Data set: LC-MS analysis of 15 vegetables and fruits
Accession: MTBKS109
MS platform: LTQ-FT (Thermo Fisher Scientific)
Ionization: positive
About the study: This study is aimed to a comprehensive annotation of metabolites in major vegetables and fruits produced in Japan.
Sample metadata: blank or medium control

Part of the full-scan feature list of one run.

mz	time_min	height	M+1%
581.400	94.55	7.7e3	-
613.700	94.55	7.6e3	-
552.329	94.55	6.4e3	-
640.560	94.55	6.2e3	-
649.798	94.55	6.2e3	-
690.407	94.55	6.0e3	-
736.438	94.55	4.9e3	-
526.037	94.59	7.4e3	-
502.125	94.59	3.7e3	-
409.141	94.59	3.3e3	-
282.279	94.66	5.7e3	-
329.268	94.66	3.2e3	-
297.242	94.73	5.4e3	-
359.261	94.73	5.2e3	-
249.206	94.73	4.0e3	-
426.288	94.77	6.8e3	-
354.319	94.77	4.1e3	-
283.263	94.77	3.8e3	-
654.540	94.81	5.4e3	-
532.582	94.81	4.1e3	-
690.420	94.84	6.3e3	-
789.038	94.84	3.7e3	-
613.728	94.88	7.6e3	-
581.426	94.88	7.3e3	-
552.357	94.88	6.8e3	-
690.442	94.88	6.7e3	-
409.154	94.88	3.4e3	-
480.305	94.92	6.5e3	-
428.337	94.92	6.2e3	-
339.345	94.92	5.9e3	-
297.242	94.92	5.3e3	-
409.150	94.92	4.6e3	-
526.044	94.95	8.0e3	-
552.348	94.95	7.6e3	-
283.263	94.95	3.8e3	-
426.288	94.99	5.1e3	31
480.322	94.99	4.3e3	-
649.839	95.03	7.6e3	-
552.366	95.03	7.1e3	-
480.317	95.03	5.8e3	-
440.268	95.03	4.7e3	-
1104.698	95.03	4.0e3	-
671.544	95.06	4.3e3	34
645.593	95.06	3.4e3	-
512.273	95.10	4.2e3	-
634.453	95.10	3.8e3	-
613.708	95.14	8.2e3	-
380.930	95.14	3.8e3	-
480.299	95.17	6.0e3	-
441.877	95.17	4.7e3	-
354.318	95.17	4.3e3	-
409.145	95.17	3.9e3	-
502.130	95.17	3.8e3	-
789.039	95.17	3.1e3	-
282.279	95.21	4.4e3	-
391.284	95.21	4.2e3	-
526.029	95.25	7.7e3	-
649.796	95.25	7.1e3	-
690.407	95.25	6.1e3	-
502.120	95.25	4.2e3	-
409.133	95.25	3.6e3	-
581.400	95.29	8.2e3	-
480.290	95.29	6.3e3	-
458.278	95.29	4.1e3	-
441.867	95.29	3.9e3	-
613.726	95.32	7.3e3	-
526.052	95.36	7.9e3	-
690.441	95.36	6.3e3	-
283.263	95.36	6.0e3	-
324.207	95.36	5.3e3	-
466.265	95.36	3.2e3	-
920.575	95.36	3.2e3	-
339.345	95.40	4.7e3	-
532.582	95.40	3.9e3	-
480.311	95.43	5.1e3	-
736.468	95.43	4.7e3	-
409.157	95.43	3.9e3	-
441.886	95.43	3.8e3	-
354.319	95.43	3.7e3	-
789.070	95.43	3.6e3	-
380.937	95.43	3.3e3	-
428.338	95.47	6.8e3	28
324.207	95.47	4.5e3	-
581.438	95.51	7.6e3	-
613.741	95.51	7.0e3	-
526.065	95.51	6.7e3	-
552.367	95.51	5.7e3	-
480.321	95.51	5.2e3	-
329.287	95.51	4.7e3	-
458.278	95.51	3.2e3	-
279.232	95.54	3.6e3	-
282.279	95.54	3.6e3	-
249.206	95.54	3.4e3	-
849.767	95.54	3.2e3	-
564.882	95.58	3.4e3	29
297.242	95.62	5.3e3	-
526.049	95.65	5.9e3	-
391.284	95.65	4.5e3	-
354.319	95.65	4.2e3	-
440.268	95.65	3.8e3	-
952.844	95.65	3.4e3	-
441.880	95.73	3.8e3	-
339.345	95.73	3.6e3	-
649.829	95.76	7.2e3	-
671.544	95.76	4.3e3	-
649.804	95.80	6.9e3	-
502.127	95.80	3.8e3	-
613.730	95.84	7.5e3	-
480.314	95.84	5.7e3	-
359.261	95.84	5.6e3	-
297.242	95.84	5.1e3	-
329.287	95.84	4.7e3	-
502.144	95.84	4.6e3	-
441.892	95.84	3.9e3	-
279.232	95.87	3.2e3	-
649.811	95.91	8.1e3	-
480.300	95.91	6.8e3	-
736.450	95.91	5.1e3	-
441.873	95.91	5.0e3	-
1380.792	95.91	4.7e3	-
409.145	95.91	4.5e3	-
282.279	95.91	4.4e3	-
502.132	95.91	4.3e3	-
1104.653	95.91	4.1e3	-
380.931	95.91	4.0e3	-
849.750	95.91	3.9e3	-
458.278	95.95	3.6e3	-
341.251	95.99	6.2e3	-
690.404	95.99	5.8e3	-
380.920	95.99	3.8e3	-
649.791	96.02	7.3e3	-
343.266	96.02	6.9e3	-
690.395	96.02	6.6e3	-
789.023	96.02	3.4e3	-
359.261	96.06	6.2e3	-
440.268	96.06	4.6e3	-
297.242	96.10	5.6e3	-
512.273	96.10	4.2e3	-
249.206	96.10	3.4e3	-
552.336	96.13	7.6e3	-
920.542	96.13	3.4e3	-
283.263	96.17	4.5e3	-
688.521	96.17	3.5e3	44
526.049	96.21	3.5e3	-
279.232	96.21	3.3e3	-
329.287	96.24	4.2e3	-
526.017	96.28	8.0e3	-
480.280	96.28	7.2e3	-
297.242	96.28	6.5e3	-
552.317	96.28	6.4e3	-
502.110	96.28	4.9e3	-
528.260	96.28	4.8e3	-
849.714	96.28	3.7e3	-
514.244	96.28	3.4e3	-
324.207	96.32	5.3e3	-
736.420	96.32	5.1e3	-
354.319	96.32	3.8e3	-
352.303	96.32	3.6e3	-
380.913	96.32	3.4e3	-
526.025	96.35	8.2e3	-
282.279	96.35	4.2e3	-
502.116	96.35	3.9e3	-
637.541	96.35	3.3e3	-
654.540	96.39	3.6e3	-
690.401	96.43	6.9e3	-
441.864	96.43	3.8e3	-
690.415	96.46	7.0e3	-
426.288	96.46	6.5e3	-
1380.775	96.46	4.6e3	-
283.263	96.46	3.6e3	-
581.383	96.50	5.9e3	-
440.268	96.50	4.9e3	-
279.232	96.50	3.8e3	-
408.278	96.50	3.5e3	-
644.495	96.54	5.3e3	-
649.779	96.54	5.0e3	-
512.273	96.54	3.3e3	-
297.243	96.58	5.8e3	-
736.432	96.58	5.0e3	-
1104.639	96.58	4.4e3	-
409.138	96.58	4.0e3	-
849.736	96.58	3.9e3	-
920.541	96.58	3.5e3	-
458.278	96.58	3.2e3	-
521.118	96.61	5.4e3	33
502.125	96.61	4.5e3	-
354.319	96.61	4.1e3	-
671.541	96.61	3.5e3	-
649.793	96.65	7.1e3	-
546.598	96.65	6.7e3	-
282.279	96.65	4.6e3	-
329.268	96.65	3.3e3	-
613.501	96.65	3.2e3	-
581.410	96.72	8.1e3	-
284.295	96.76	6.4e3	-
343.266	96.76	5.6e3	-
1380.802	96.76	4.7e3	-
502.130	96.76	4.0e3	-
380.935	96.76	3.2e3	-
282.279	96.80	3.4e3	-
329.287	96.80	3.2e3	-
428.338	96.83	7.4e3	-
441.880	96.83	3.7e3	-
526.041	96.87	7.8e3	-
600.468	96.87	5.4e3	-
480.299	96.87	5.3e3	-
441.875	96.87	4.0e3	-
380.928	96.87	3.4e3	-
581.412	96.91	8.0e3	-
613.710	96.91	7.7e3	-
552.341	96.91	6.5e3	-
521.118	96.91	4.2e3	-
789.056	96.91	3.7e3	-
409.147	96.91	3.6e3	-
649.799	96.94	6.1e3	-
354.319	96.94	3.6e3	-
581.403	96.98	7.7e3	-
526.033	96.98	7.4e3	-
649.809	96.98	7.4e3	-
552.334	96.98	6.9e3	-
480.292	96.98	5.6e3	-
380.923	96.98	4.0e3	-
409.142	97.02	4.3e3	-
920.558	97.02	3.3e3	-
324.207	97.05	5.4e3	-
671.544	97.09	4.7e3	-
641.573	97.13	4.7e3	-
282.279	97.13	4.7e3	-
649.821	97.16	6.9e3	-
690.433	97.16	6.3e3	-
654.539	97.16	5.0e3	-
327.267	97.16	3.2e3	-
613.729	97.20	7.1e3	-
526.057	97.20	7.0e3	-
552.360	97.20	6.0e3	-
283.263	97.20	4.5e3	-
490.338	97.20	3.6e3	-
380.939	97.20	3.2e3	-
614.485	97.24	4.8e3	-
1380.846	97.28	5.0e3	-
1104.697	97.28	4.5e3	-
668.599	97.28	3.4e3	-
458.278	97.28	3.2e3	-
359.261	97.31	7.5e3	22
426.288	97.31	5.8e3	-
502.149	97.35	5.0e3	-
324.207	97.35	4.5e3	-
285.298	97.35	3.2e3	-
283.263	97.39	4.8e3	-
409.161	97.39	4.2e3	-
325.321	97.39	3.9e3	-
329.268	97.39	3.6e3	-
596.580	97.39	3.1e3	-
649.852	97.42	6.1e3	-
526.082	97.42	5.3e3	-
552.387	97.42	3.8e3	-
581.421	97.46	6.3e3	-
343.266	97.46	6.1e3	-
649.820	97.46	5.2e3	-
570.458	97.46	4.8e3	39
297.242	97.46	4.6e3	-
690.461	97.50	7.0e3	-
480.325	97.50	6.4e3	-
409.167	97.50	4.7e3	-
282.279	97.50	4.5e3	-
789.093	97.50	4.0e3	-
920.603	97.50	3.4e3	-
1129.404	97.50	3.1e3	-
526.050	97.53	5.5e3	-
441.891	97.57	5.4e3	-
285.298	97.57	3.2e3	-
504.354	97.57	3.2e3	-
552.376	97.61	7.6e3	-
480.330	97.61	7.1e3	-
441.903	97.61	5.2e3	-
1380.871	97.61	5.1e3	-
502.161	97.61	5.0e3	-
198.185	97.61	3.5e3	-
354.319	97.64	4.4e3	-
480.316	97.68	7.5e3	-
736.474	97.68	5.6e3	-
380.941	97.68	4.3e3	-
403.233	97.72	7.8e3	-
552.368	97.72	7.4e3	-
380.945	97.72	3.3e3	-
552.337	97.75	7.7e3	-
600.469	97.75	6.8e3	39
480.297	97.75	6.5e3	-
690.446	97.79	7.9e3	-
920.584	97.79	4.1e3	-
789.079	97.79	4.1e3	-
849.773	97.79	3.9e3	-
324.207	97.79	3.5e3	-
440.268	97.83	4.7e3	-
297.242	97.83	4.6e3	-
327.267	97.90	3.7e3	-
649.804	97.94	8.2e3	-
526.039	97.94	6.4e3	-
552.340	97.94	5.9e3	-
468.281	97.94	4.1e3	-
502.130	97.94	3.6e3	-
409.144	97.94	3.3e3	-
341.251	98.01	6.1e3	-
690.407	98.01	4.6e3	-
282.279	98.01	3.9e3	-
343.266	98.05	4.7e3	-
556.443	98.05	4.2e3	-
552.349	98.09	7.0e3	-
649.820	98.09	7.0e3	-
480.304	98.09	6.0e3	-
690.432	98.09	5.7e3	-
1104.673	98.09	5.7e3	-
441.882	98.09	4.2e3	-
502.137	98.09	4.0e3	-
380.932	98.09	3.6e3	-
480.307	98.12	5.0e3	-
341.251	98.20	5.5e3	-
345.282	98.24	7.7e3	-
426.288	98.24	5.9e3	-
649.795	98.24	4.6e3	-
409.148	98.24	3.9e3	-
458.278	98.24	3.5e3	-
283.263	98.27	3.6e3	-
441.872	98.27	3.6e3	-
297.242	98.27	3.6e3	-
440.268	98.27	3.3e3	-
310.310	98.31	4.5e3	-
343.266	98.35	5.4e3	-
338.342	98.38	8.2e3	-
1104.703	98.38	4.2e3	-
391.284	98.38	3.7e3	-
380.942	98.42	4.1e3	-
581.436	98.46	7.8e3	-
690.450	98.46	6.8e3	-
552.372	98.46	4.7e3	-
736.479	98.46	4.5e3	-
480.319	98.46	4.1e3	-
441.894	98.46	3.4e3	-
581.445	98.49	6.8e3	-
526.070	98.49	6.4e3	-
649.848	98.49	6.1e3	-
613.746	98.49	5.9e3	-
552.365	98.49	5.9e3	-
690.465	98.49	5.3e3	-
480.326	98.49	4.9e3	-
502.158	98.49	3.7e3	-
283.263	98.49	3.6e3	-
668.597	98.49	3.5e3	-
441.900	98.49	3.1e3	-
345.282	98.53	7.8e3	-
506.254	98.53	6.7e3	37
573.297	98.53	5.0e3	-
440.268	98.53	4.1e3	-
534.286	98.57	3.6e3	-
283.282	98.57	3.1e3	-
512.273	98.61	7.4e3	-
480.282	98.61	5.5e3	-
391.284	98.61	4.0e3	-
354.319	98.61	3.3e3	-
690.441	98.64	7.9e3	-
480.312	98.64	7.0e3	-
736.466	98.64	5.3e3	-
789.075	98.64	3.8e3	-
849.761	98.64	3.8e3	-
552.356	98.68	7.9e3	-
502.144	98.68	4.9e3	-
1104.676	98.68	4.7e3	-
409.156	98.68	4.4e3	-
920.572	98.68	3.6e3	-
297.242	98.75	3.8e3	-
324.207	98.75	3.4e3	-
613.704	98.79	5.7e3	-
668.599	98.79	5.5e3	-
426.288	98.79	5.1e3	-
310.311	98.79	5.0e3	32
690.418	98.79	4.7e3	-
480.293	98.79	4.0e3	-
658.510	98.79	3.9e3	-
354.319	98.83	3.2e3	-
1380.821	98.86	5.2e3	-
327.268	98.86	4.7e3	-
644.496	98.86	3.6e3	-
283.263	98.93	3.1e3	-
657.568	98.97	3.7e3	-
526.060	99.01	7.8e3	-
552.360	99.01	7.5e3	-
614.485	99.01	6.7e3	-
690.447	99.01	6.1e3	-
350.267	99.01	5.3e3	-
329.288	99.01	5.0e3	-
736.476	99.01	4.4e3	-
441.889	99.01	4.2e3	-
409.160	99.01	3.8e3	-
297.242	99.01	3.6e3	-
359.327	99.04	4.4e3	-
564.882	99.12	3.9e3	-
649.817	99.15	8.0e3	-
283.282	99.15	7.5e3	-
391.284	99.15	3.9e3	-
429.089	99.19	3.1e3	-
